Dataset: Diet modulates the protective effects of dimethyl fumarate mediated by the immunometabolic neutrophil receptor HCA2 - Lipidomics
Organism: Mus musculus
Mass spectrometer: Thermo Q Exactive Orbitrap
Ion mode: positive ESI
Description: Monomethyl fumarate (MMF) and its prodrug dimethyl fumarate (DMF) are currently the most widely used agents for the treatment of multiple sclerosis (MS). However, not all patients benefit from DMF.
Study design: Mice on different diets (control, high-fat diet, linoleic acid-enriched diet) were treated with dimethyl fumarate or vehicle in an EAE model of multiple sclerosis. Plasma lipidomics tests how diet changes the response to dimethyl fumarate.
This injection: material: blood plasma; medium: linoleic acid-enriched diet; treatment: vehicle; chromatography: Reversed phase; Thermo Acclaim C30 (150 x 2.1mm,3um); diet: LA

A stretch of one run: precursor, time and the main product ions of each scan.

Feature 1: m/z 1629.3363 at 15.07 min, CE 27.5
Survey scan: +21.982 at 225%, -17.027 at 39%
132.534; 3
146.982; 6
148.467; 3
158.915; 3
163.413; 3
184.074; 100
185.078; 8
189.532; 4
293.651; 4
369.324; 5
547.773; 5
626.590; 16
627.597; 7
653.616; 6
750.581; 10

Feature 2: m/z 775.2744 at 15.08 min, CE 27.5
86.097; 3
91.057; 1
91.949; 6
91.956; 2
125.001; 2
167.056; 3
184.074; 100
185.077; 7
221.084; 2
225.044; 3
227.042; 2
239.095; 5
240.097; 2
367.881; 1
405.926; 1
431.760; 1
537.257; 2
566.549; 2
621.235; 1

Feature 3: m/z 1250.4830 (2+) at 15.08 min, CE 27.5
178.697; 7
242.701; 7
249.699; 8
271.509; 8
304.699; 9
626.587; 77
627.592; 17
652.606; 40
653.613; 18
750.576; 100
751.586; 26
776.594; 52
777.598; 18
809.650; 48
810.660; 18
835.664; 43
844.470; 11
1538.087; 12

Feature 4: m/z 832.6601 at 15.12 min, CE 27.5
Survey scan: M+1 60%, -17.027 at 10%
60.045; 1
91.947; 1
91.954; 1
146.983; 1
184.074; 3
264.271; 1
282.280; 2
300.290; 1
652.623; 3
670.619; 1
832.666; 100

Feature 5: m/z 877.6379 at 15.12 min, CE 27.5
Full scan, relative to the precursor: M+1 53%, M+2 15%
68.000; 1
71.073; 1
86.097; 25
91.953; 3
115.095; 1
146.982; 20
184.074; 9
364.359; 2
586.594; 2
604.600; 2
626.587; 100
626.675; 1
626.736; 2
703.949; 1
750.579; 63
809.654; 15

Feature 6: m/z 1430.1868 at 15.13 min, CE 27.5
146.982; 14
296.178; 6
403.758; 6
536.439; 7
586.596; 6
626.587; 100
663.757; 7
712.403; 7
750.578; 85
809.655; 31

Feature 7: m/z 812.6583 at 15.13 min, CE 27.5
57.070; 3
71.086; 3
81.070; 2
85.102; 3
86.097; 32
87.100; 2
91.953; 2
95.086; 3
109.102; 3
146.982; 100
164.993; 2
184.074; 91
264.269; 10
265.272; 10
266.275; 3
267.268; 2
469.268; 3
607.567; 19
627.591; 4
628.591; 5
629.551; 27
753.558; 8

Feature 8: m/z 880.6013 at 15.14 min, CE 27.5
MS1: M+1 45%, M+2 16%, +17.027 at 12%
66.972; 10
73.909; 9
86.097; 40
91.951; 59
91.957; 13
146.982; 100
160.956; 11
184.074; 61
499.435; 12
607.566; 26
629.545; 54
753.540; 45
812.617; 26

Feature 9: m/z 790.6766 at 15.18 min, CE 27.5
86.097; 4
104.107; 1
125.000; 1
184.074; 100
185.077; 4
186.078; 3

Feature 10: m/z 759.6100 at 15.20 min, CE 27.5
86.097; 5
91.954; 7
97.095; 2
115.874; 2
184.074; 100
185.077; 12
237.000; 2
321.240; 4
559.433; 5
759.611; 15

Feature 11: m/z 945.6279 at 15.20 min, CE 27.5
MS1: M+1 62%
86.097; 33
91.952; 53
147.191; 13
163.084; 13
196.854; 14
366.422; 15
474.847; 14
507.295; 15
596.783; 15
626.586; 100
750.576; 73
809.638; 22
833.667; 27
837.026; 16

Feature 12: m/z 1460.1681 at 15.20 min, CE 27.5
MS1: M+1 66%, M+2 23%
146.982; 100
283.208; 28
384.004; 28
655.567; 43
656.564; 29
833.661; 33
969.300; 29
1049.941; 39

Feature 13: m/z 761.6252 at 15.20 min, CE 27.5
86.097; 3
91.952; 5
125.001; 2
184.074; 100
185.077; 12
443.863; 1
561.447; 3
761.631; 9

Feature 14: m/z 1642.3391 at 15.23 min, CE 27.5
832.666; 100
833.669; 74

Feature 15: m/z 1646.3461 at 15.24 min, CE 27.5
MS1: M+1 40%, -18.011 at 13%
146.982; 8
186.088; 3
221.715; 4
384.971; 5
441.126; 4
652.603; 85
653.610; 56
776.597; 55
777.600; 38
832.660; 35
833.668; 78
834.671; 100
835.676; 66
836.677; 24
1029.020; 6

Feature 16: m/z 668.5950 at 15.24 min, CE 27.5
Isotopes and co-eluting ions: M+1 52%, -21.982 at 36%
53.963; 1
91.948; 1
91.954; 3
105.103; 1
115.049; 1
166.136; 1
241.283; 1
326.738; 1
337.407; 1
348.716; 1
355.851; 1
380.281; 1
514.930; 1
668.598; 100

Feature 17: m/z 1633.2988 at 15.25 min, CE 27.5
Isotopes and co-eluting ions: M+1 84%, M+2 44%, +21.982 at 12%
119.209; 8
134.548; 9
145.832; 8
146.982; 13
174.485; 9
184.074; 100
193.533; 10
251.082; 10
356.239; 12
382.489; 13
467.624; 14
552.695; 14
763.569; 32
764.577; 23
823.647; 16
994.065; 15
1099.901; 15
1381.452; 16
1427.403; 19
1460.794; 18
1630.330; 17

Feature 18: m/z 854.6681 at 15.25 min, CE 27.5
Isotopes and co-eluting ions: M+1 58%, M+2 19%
64.030; 2
71.015; 2
86.097; 7
91.950; 10
104.993; 10
135.004; 3
162.956; 9
165.013; 4
184.074; 100
185.077; 4
449.832; 3
474.651; 3
499.262; 3
516.827; 3
602.788; 3
854.667; 26

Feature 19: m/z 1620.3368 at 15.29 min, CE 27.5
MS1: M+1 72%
136.029; 4
146.982; 19
177.416; 4
204.680; 5
252.270; 13
264.270; 100
282.280; 9
541.578; 6
622.108; 7
626.588; 89
627.596; 64
630.621; 11
641.493; 7
750.581; 79
751.584; 51
809.655; 19
810.644; 12
1389.869; 9

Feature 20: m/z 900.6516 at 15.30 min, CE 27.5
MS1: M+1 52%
84.089; 9
91.953; 18
172.827; 8
180.783; 9
398.958; 8
519.426; 10
619.668; 9
832.663; 100

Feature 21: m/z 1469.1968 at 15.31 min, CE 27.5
126.073; 4
398.942; 4
449.824; 5
542.284; 5
806.649; 7
832.516; 6
832.667; 100
1211.349; 5

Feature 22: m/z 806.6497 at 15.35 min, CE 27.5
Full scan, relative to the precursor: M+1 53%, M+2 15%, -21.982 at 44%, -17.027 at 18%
91.951; 1
184.074; 2
387.291; 2
806.651; 100

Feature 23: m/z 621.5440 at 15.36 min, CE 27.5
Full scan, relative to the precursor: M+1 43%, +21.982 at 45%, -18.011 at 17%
69.060; 5
91.954; 13
98.040; 3
101.039; 4
108.905; 4
117.148; 5
202.140; 4
621.545; 100

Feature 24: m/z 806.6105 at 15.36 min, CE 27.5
91.953; 28
184.074; 69
387.290; 100
420.324; 35
626.586; 38
644.603; 29

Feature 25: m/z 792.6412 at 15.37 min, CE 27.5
95.086; 1
184.074; 7
185.077; 2
252.269; 10
264.269; 100
266.286; 1
282.280; 9
612.608; 2
614.625; 2
630.623; 2

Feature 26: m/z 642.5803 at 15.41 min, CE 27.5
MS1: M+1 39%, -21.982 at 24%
90.037; 2
91.953; 5
314.658; 2
348.293; 3
453.032; 2
554.107; 2
578.590; 4
619.987; 2
642.582; 100

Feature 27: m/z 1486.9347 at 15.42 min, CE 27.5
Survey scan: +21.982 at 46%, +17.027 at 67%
136.903; 31
186.076; 65
204.087; 100
470.009; 35
634.649; 64
635.157; 38
657.903; 39
795.494; 45
806.646; 55

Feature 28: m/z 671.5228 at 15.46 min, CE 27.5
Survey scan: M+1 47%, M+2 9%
91.949; 20
91.955; 18
109.854; 8
110.033; 8
111.939; 7
370.306; 9
534.030; 7
567.439; 23
615.464; 11
671.526; 100

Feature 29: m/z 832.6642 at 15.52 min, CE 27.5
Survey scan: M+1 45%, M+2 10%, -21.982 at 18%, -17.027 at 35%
86.097; 5
91.954; 7
146.982; 5
184.074; 26
358.261; 3
406.336; 4
649.523; 7
832.666; 100

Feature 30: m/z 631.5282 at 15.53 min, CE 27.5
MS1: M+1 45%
73.048; 6
91.950; 43
193.142; 10
264.269; 28
265.272; 19
310.129; 8
422.508; 10
483.701; 10
631.527; 100

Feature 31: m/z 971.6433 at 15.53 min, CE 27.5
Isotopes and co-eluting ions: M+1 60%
86.097; 22
91.949; 17
146.983; 14
162.968; 6
309.278; 9
361.273; 10
467.495; 8
546.477; 7
652.604; 100
776.593; 52
835.667; 15
937.280; 7

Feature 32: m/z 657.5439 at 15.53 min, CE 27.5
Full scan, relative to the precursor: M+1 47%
60.973; 8
62.042; 7
64.026; 8
72.933; 8
75.069; 8
85.928; 8
91.950; 33
120.937; 9
314.698; 9
573.025; 9
652.426; 11
657.544; 100

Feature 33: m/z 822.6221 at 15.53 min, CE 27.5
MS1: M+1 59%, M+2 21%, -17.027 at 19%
57.070; 39
86.097; 43
91.949; 81
97.112; 30
99.926; 29
146.982; 91
184.074; 92
396.073; 32
439.967; 33
644.818; 33
693.806; 40
822.623; 100

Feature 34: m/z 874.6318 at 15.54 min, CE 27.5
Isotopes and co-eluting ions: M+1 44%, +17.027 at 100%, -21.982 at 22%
70.878; 20
86.097; 41
91.953; 84
103.918; 22
107.009; 21
133.906; 18
146.983; 44
215.175; 22
254.211; 24
300.252; 21
448.460; 24
806.643; 100
815.590; 48

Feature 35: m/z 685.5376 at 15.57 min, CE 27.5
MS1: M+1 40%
91.948; 28
91.953; 33
214.225; 17
274.279; 14
326.174; 13
485.360; 17
519.445; 18
685.539; 100

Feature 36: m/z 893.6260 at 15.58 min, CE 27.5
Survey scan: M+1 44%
72.878; 12
86.097; 16
91.953; 34
94.866; 10
122.073; 10
146.982; 21
177.964; 10
184.074; 100
652.604; 52
776.585; 20
835.664; 12

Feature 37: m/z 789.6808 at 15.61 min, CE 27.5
86.097; 3
91.954; 1
125.000; 2
184.074; 100
185.077; 14
186.079; 2

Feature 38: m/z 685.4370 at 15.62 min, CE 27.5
58.996; 14
91.951; 59
109.949; 17
182.063; 14
281.999; 17
388.838; 20
430.326; 16
489.075; 19
517.397; 18
625.870; 21
685.445; 100

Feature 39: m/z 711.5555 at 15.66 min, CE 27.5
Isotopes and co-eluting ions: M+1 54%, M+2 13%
71.086; 12
91.949; 57
91.955; 34
101.925; 12
108.864; 12
140.814; 12
233.124; 11
365.815; 13
411.345; 16
433.332; 14
592.349; 14
711.558; 100

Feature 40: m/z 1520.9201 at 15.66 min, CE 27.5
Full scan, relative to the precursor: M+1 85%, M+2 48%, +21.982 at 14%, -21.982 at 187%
134.870; 7
162.640; 5
164.084; 4
185.322; 5
401.501; 6
552.957; 5
936.136; 5
1010.729; 7
1213.830; 100
1242.445; 6

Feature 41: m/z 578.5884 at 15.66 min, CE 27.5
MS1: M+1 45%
56.040; 18
73.081; 19
91.951; 68
97.101; 22
107.106; 22
109.892; 24
118.951; 21
158.827; 24
159.915; 19
331.914; 26
520.377; 25
578.583; 100

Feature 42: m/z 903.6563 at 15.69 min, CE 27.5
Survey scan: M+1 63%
86.097; 19
89.060; 5
91.948; 10
91.954; 11
138.094; 4
146.983; 17
154.987; 5
184.074; 9
309.279; 9
358.049; 5
460.841; 6
652.604; 100
776.596; 59
835.662; 12

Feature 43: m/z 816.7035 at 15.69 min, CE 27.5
86.097; 4
125.000; 1
184.074; 100
185.078; 7

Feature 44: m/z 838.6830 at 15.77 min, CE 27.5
78.026; 5
79.076; 5
86.097; 43
87.919; 6
91.952; 23
134.178; 6
146.982; 75
156.194; 6
184.074; 100
243.153; 6
249.311; 5
286.896; 5
342.922; 7
415.946; 6
654.614; 10
655.613; 36
728.820; 7
779.604; 15

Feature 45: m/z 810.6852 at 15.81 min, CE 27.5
57.034; 3
57.070; 4
65.885; 2
71.086; 4
85.101; 4
86.097; 13
91.952; 13
105.017; 3
132.144; 2
146.982; 20
184.074; 100
217.011; 3
250.253; 3
262.253; 22
268.946; 2
280.263; 4
605.548; 5
627.526; 5
699.172; 3
797.850; 3

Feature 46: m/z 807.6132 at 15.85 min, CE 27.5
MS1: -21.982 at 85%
57.070; 31
74.044; 16
91.952; 84
164.009; 24
178.138; 18
184.075; 74
224.226; 20
265.179; 68
311.229; 23
503.377; 35
552.119; 22
565.429; 100
592.310; 24

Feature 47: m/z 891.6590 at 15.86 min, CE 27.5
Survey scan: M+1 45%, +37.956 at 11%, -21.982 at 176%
66.050; 7
69.082; 8
86.097; 34
91.950; 26
146.982; 30
204.776; 9
221.864; 7
529.589; 10
640.604; 100
764.596; 89
778.315; 10
823.663; 21

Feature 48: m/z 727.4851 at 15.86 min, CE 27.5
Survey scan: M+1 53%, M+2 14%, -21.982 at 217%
91.948; 42
91.954; 43
141.911; 19
379.652; 21
468.415; 22
506.272; 32
533.165; 19
727.489; 100

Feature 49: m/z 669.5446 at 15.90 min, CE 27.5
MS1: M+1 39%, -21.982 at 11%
60.045; 9
87.884; 8
91.948; 10
91.953; 26
99.874; 9
100.044; 9
109.062; 7
353.007; 10
384.108; 9
657.254; 12
669.542; 100

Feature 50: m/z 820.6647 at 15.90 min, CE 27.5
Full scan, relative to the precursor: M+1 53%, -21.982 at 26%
57.926; 1
91.949; 3
91.955; 2
93.911; 1
142.074; 1
184.061; 1
184.074; 7
467.099; 1
820.666; 100

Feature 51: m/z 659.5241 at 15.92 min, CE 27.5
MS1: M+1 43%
57.025; 22
91.954; 63
209.190; 33
437.365; 44
521.532; 37
583.015; 31
659.528; 100

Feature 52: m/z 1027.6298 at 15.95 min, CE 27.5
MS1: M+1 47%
86.097; 25
91.952; 16
97.118; 6
146.982; 13
189.838; 6
236.142; 6
309.278; 11
640.602; 100
764.468; 8
764.595; 95
823.671; 36
1001.896; 6

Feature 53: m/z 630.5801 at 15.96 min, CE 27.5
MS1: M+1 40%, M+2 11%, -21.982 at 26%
70.061; 2
70.064; 6
91.949; 9
91.955; 4
219.004; 2
262.252; 14
264.269; 4
300.300; 2
510.562; 3
630.581; 100

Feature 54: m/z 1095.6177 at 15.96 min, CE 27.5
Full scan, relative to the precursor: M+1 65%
86.097; 17
91.954; 21
153.871; 8
251.048; 8
309.279; 14
325.899; 8
640.601; 87
764.493; 8
764.596; 100
768.811; 9
823.666; 42
1052.820; 9

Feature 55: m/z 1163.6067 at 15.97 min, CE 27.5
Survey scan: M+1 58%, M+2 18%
86.097; 14
91.953; 50
100.864; 12
309.281; 19
343.319; 14
605.799; 15
619.111; 13
640.602; 69
764.593; 100
823.670; 55

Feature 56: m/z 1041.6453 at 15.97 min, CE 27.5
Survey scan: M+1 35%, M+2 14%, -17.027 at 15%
89.060; 21
91.952; 70
119.123; 15
125.834; 15
133.087; 23
309.278; 21
422.737; 19
554.784; 24
640.605; 100
645.870; 20
764.594; 97
784.389; 20
823.661; 51
920.833; 20

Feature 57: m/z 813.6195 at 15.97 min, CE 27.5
86.097; 4
91.950; 1
104.107; 1
184.074; 100

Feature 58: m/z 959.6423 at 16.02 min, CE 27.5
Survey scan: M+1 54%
84.955; 5
86.097; 23
91.950; 13
146.983; 14
164.017; 3
164.030; 4
169.832; 3
184.075; 4
245.141; 4
309.280; 7
382.684; 4
640.603; 100
678.115; 4
764.595; 78
823.671; 18

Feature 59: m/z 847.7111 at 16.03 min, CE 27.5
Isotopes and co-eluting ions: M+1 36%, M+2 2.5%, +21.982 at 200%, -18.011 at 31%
60.045; 37
91.058; 17
91.949; 24
149.045; 12
157.970; 11
167.056; 53
184.075; 32
221.086; 21
222.087; 14
225.043; 70
226.045; 21
239.096; 100
240.097; 35
281.058; 12
282.281; 33
283.284; 19
299.064; 43
300.066; 24
338.964; 11
667.643; 49

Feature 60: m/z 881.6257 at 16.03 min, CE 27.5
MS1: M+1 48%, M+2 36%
64.922; 11
66.936; 12
86.097; 26
91.950; 54
116.151; 15
146.982; 21
176.004; 14
184.074; 41
640.605; 100
702.690; 16
764.597; 99

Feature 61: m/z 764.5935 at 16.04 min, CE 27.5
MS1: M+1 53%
91.950; 40
91.955; 16
146.983; 23
168.006; 11
184.074; 12
278.872; 13
640.600; 100

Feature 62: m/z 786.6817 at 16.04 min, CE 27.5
86.097; 3
91.953; 3
125.000; 1
184.074; 100
606.624; 3

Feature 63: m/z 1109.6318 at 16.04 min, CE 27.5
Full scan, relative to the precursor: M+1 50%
86.097; 31
91.948; 36
91.954; 53
131.001; 18
172.092; 18
309.279; 34
421.372; 23
480.800; 20
487.253; 22
640.601; 100
764.588; 88
823.661; 56
